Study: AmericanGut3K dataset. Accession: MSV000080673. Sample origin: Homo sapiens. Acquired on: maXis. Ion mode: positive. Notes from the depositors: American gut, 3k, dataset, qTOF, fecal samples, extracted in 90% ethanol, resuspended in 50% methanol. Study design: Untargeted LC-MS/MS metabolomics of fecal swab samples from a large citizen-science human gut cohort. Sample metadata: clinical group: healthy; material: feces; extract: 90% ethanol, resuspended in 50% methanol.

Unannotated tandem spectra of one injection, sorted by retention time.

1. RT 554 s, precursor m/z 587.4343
**Dominant [>40%]** 308.2950 233.1727 146.1151 117.0913
**Intermediate [10-40%]** 585.3872 584.4907 573.4834 558.0227 459.8072 398.2352 320.2450 309.2166 306.2485 277.2800 252.1495 239.2346 220.2201 204.1590 203.9904 175.1086 153.0880 95.0858

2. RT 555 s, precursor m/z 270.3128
**Dominant [>40%]** 254.2534 251.2260 231.1714 213.1378 209.1626 177.1194 156.0089 145.0894 125.1012 90.0541

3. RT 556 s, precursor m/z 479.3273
**Dominant [>40%]** 98.9846
**Intermediate [10-40%]** 479.3259 436.3687 435.3608 267.1715 116.9950
**Minor [<10%]** 477.5016 477.2611 461.4420 443.3008 437.3785 436.3210 423.1958 319.1095 312.1425 282.2802 273.1635 269.1797 268.1764 177.1138 99.9888 87.0465

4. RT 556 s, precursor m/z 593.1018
**Dominant [>40%]** 310.3089 233.1740 175.1348 117.0916
**Intermediate [10-40%]** 591.4185 563.3791 485.3613 479.3085 365.2096 327.3430 311.3146 308.2867 302.2026 279.2022 215.1422 186.1211 157.1095 115.0744 101.0952
**Minor [<10%]** 590.4083 497.5270 196.1436

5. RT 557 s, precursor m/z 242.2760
**Dominant [>40%]** 85.1018
**Intermediate [10-40%]** 226.2169 226.1810 226.1535 202.1036 167.1448 160.0719 149.9847 117.0507

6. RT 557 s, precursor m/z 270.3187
**Dominant [>40%]** 270.3167
**Minor [<10%]** 253.1956 252.1998 209.1687 208.9802 171.1170 85.1016

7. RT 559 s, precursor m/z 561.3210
**Dominant [>40%]** 561.3234 559.3874 310.3103 282.2790
**Intermediate [10-40%]** 559.5237 327.3358 124.0871
**Minor [<10%]** 557.5112 526.4306 515.3189 496.4991 400.9940 311.3210 299.3010 282.2290 281.2958 261.0293 190.9244 161.0557 137.1324 125.0920 97.1044

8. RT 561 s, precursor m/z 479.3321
**Dominant [>40%]** 98.9842
**Intermediate [10-40%]** 267.1721 116.9972
**Minor [<10%]** 477.4104 476.4860 437.3647 436.3561 436.3195 435.3581 435.3007 353.2570 329.1425 283.1745 273.9373 273.0449 271.2704 255.2807 226.2132 133.0621 113.1314 100.9909 89.1204

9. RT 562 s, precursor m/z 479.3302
**Dominant [>40%]** 98.9848
**Intermediate [10-40%]** 479.3245 435.3620 267.1695 116.9973
**Minor [<10%]** 477.4983 477.4613 477.2897 436.3663 436.2954 420.2536 312.9348 311.1301 311.0969 268.1733 254.1609 243.2415 223.8732 192.9819 125.1340 100.9846 85.0995

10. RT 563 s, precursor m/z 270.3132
**Dominant [>40%]** 270.3160
**Minor [<10%]** 244.9688 235.1125 207.1778 198.1863 135.0821 85.1035

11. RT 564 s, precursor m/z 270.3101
**Dominant [>40%]** 228.0457 156.0112 85.1020
**Intermediate [10-40%]** 210.2221 178.1328 171.0492 137.0989 123.0824 100.1203

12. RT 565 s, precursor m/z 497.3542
**Dominant [>40%]** 457.3431 98.9843
**Intermediate [10-40%]** 495.8106 495.5657 494.5692 458.3311 436.3594 435.3630 267.1734 233.1707 116.9950 89.0618 87.0456
**Minor [<10%]** 495.3091 494.4514 478.4992 467.8247 438.1980 297.1536 215.1725 204.1308 175.1369

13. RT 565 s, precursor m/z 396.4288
**Dominant [>40%]** 394.6504 394.3431 393.9183 380.9557 379.3045 377.3207 360.0973 356.1725 356.0240 319.1283 299.1562 245.0162 237.1516 182.1968 174.1388 153.1247 147.1145 130.0782 126.0930 121.0999 101.0963

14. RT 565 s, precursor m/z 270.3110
**Dominant [>40%]** 270.3141
**Intermediate [10-40%]** 85.1038
**Minor [<10%]** 255.1115 236.2346 195.1670 189.1064 172.0911 138.1274 114.0601

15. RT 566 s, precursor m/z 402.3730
**Dominant [>40%]** 402.3694
**Intermediate [10-40%]** 282.2281 163.1480 161.1480 125.1379
**Minor [<10%]** 370.3569 341.2951 335.2044 283.2614 273.1281 272.1301 239.2064 207.2115 201.1616 200.0729 176.1500 162.1309 151.0217 147.1153 143.0846 135.1173 87.0341

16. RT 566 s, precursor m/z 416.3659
**Dominant [>40%]** 416.3631 151.0740
**Intermediate [10-40%]** 414.2931 414.1453 294.9886 205.1146 191.1091 179.1035 171.0157 160.0769 152.0839 135.0773 129.0538 122.0715 119.0882
**Minor [<10%]** 398.3561 354.1853 329.1236 219.1370 176.0736 166.0932 150.0664

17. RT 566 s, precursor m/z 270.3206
**Dominant [>40%]** 268.7110 225.1705 156.0117 113.1302 109.0871

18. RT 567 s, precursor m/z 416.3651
**Dominant [>40%]** 416.3653 151.0746
**Intermediate [10-40%]** 152.0818 119.0852
**Minor [<10%]** 414.4124 413.3715 413.2831 401.2044 397.2934 355.1209 346.2607 303.2209 239.1496 237.1031 205.1192 192.1161 191.1111 168.0804 163.0761 136.0856 127.1503 120.0907

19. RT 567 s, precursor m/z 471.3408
**Dominant [>40%]** 469.5481 468.4492 456.1937 428.3569 398.2532 353.3268 337.2340 278.8694 263.1883 239.1089 209.1526 178.1113 148.1200 122.1042 104.9936 98.9873 81.0706
**Intermediate [10-40%]** 469.3648 419.2354 309.0419 115.0765

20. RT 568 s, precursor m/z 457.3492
**Dominant [>40%]** 457.3447
**Minor [<10%]** 455.3281 454.5337 454.4908 442.3868 439.2390 437.4144 419.9505 399.2697 397.4324 388.9380 311.2207 290.1541 246.9917 240.0434 203.1030 198.1214 189.0341 138.0256 123.0381 115.9620 110.1075

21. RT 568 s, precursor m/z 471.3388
**Dominant [>40%]** 471.3322
**Intermediate [10-40%]** 468.3901
**Minor [<10%]** 469.3090 468.4289 468.3513 468.2558 453.4088 451.3579 427.2629 397.2558 294.2747 284.2175 271.3258 271.1500 228.8256 223.1148 177.1095 175.1009 139.0726 104.9881 98.9865 83.0873

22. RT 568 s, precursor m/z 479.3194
**Dominant [>40%]** 479.3242 98.9843
**Intermediate [10-40%]** 435.3614 267.1721 116.9949
**Minor [<10%]** 476.5043 465.3885 437.3765 436.3673 433.3646 382.3019 311.3015 311.1331 283.1730 268.1756 265.1379 264.9314 235.1316 214.1294 179.1023 157.1231 85.1011

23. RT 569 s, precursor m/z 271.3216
**Dominant [>40%]** 271.3197 85.1025
**Intermediate [10-40%]** 254.2409 181.0458 179.1675 136.0889 118.0318 111.0806

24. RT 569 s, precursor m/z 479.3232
**Dominant [>40%]** 479.3221 98.9845
**Intermediate [10-40%]** 435.3581 267.1738 116.9945
**Minor [<10%]** 477.6603 477.3237 476.5068 476.3627 458.3053 437.3653 436.3566 312.1441 311.1429 285.1912 283.1715 177.1113 175.1387 151.0762 135.0024 100.9888 85.0999

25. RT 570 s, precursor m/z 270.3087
**Dominant [>40%]** 237.1185 213.9960 194.1930 184.8875 133.0376 85.0971

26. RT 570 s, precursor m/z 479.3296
**Dominant [>40%]** 98.9843
**Intermediate [10-40%]** 435.3650 267.1711 116.9941
**Minor [<10%]** 477.4761 477.3171 454.3759 436.3761 435.0791 379.2162 348.9959 311.1322 279.2420 268.1787 265.1632 252.0670 142.8932 138.0636 124.9399 118.0011 111.1163 83.0885

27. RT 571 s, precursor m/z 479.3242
**Dominant [>40%]** 479.3271 98.9841
**Intermediate [10-40%]** 435.3588 267.1700 116.9952
**Minor [<10%]** 477.3995 464.2365 436.3643 422.4384 311.1254 285.1831 278.8126 277.1735 267.1295 170.1537 167.1838 157.0332 124.9379 117.0941 116.1052 99.9877 86.1046

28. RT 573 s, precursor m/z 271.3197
**Dominant [>40%]** 271.3214 252.1990 85.1012
**Intermediate [10-40%]** 256.2455 254.2084 253.1431 237.1441 133.1065

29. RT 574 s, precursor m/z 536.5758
**Dominant [>40%]** 536.5725 282.2809
**Intermediate [10-40%]** 533.3398 479.3212 281.2946
**Minor [<10%]** 533.5047 533.4652 382.0731 374.2876 373.1163 300.0553 299.3023 285.0096 278.2605 264.2603 224.2428 198.9103 140.0671 124.9445 117.0920 103.0046 101.0611

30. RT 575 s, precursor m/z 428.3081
**Dominant [>40%]** 428.3045
**Intermediate [10-40%]** 425.3145 287.1701 175.1139 162.1374
**Minor [<10%]** 334.2673 232.9959 175.1524 90.9835
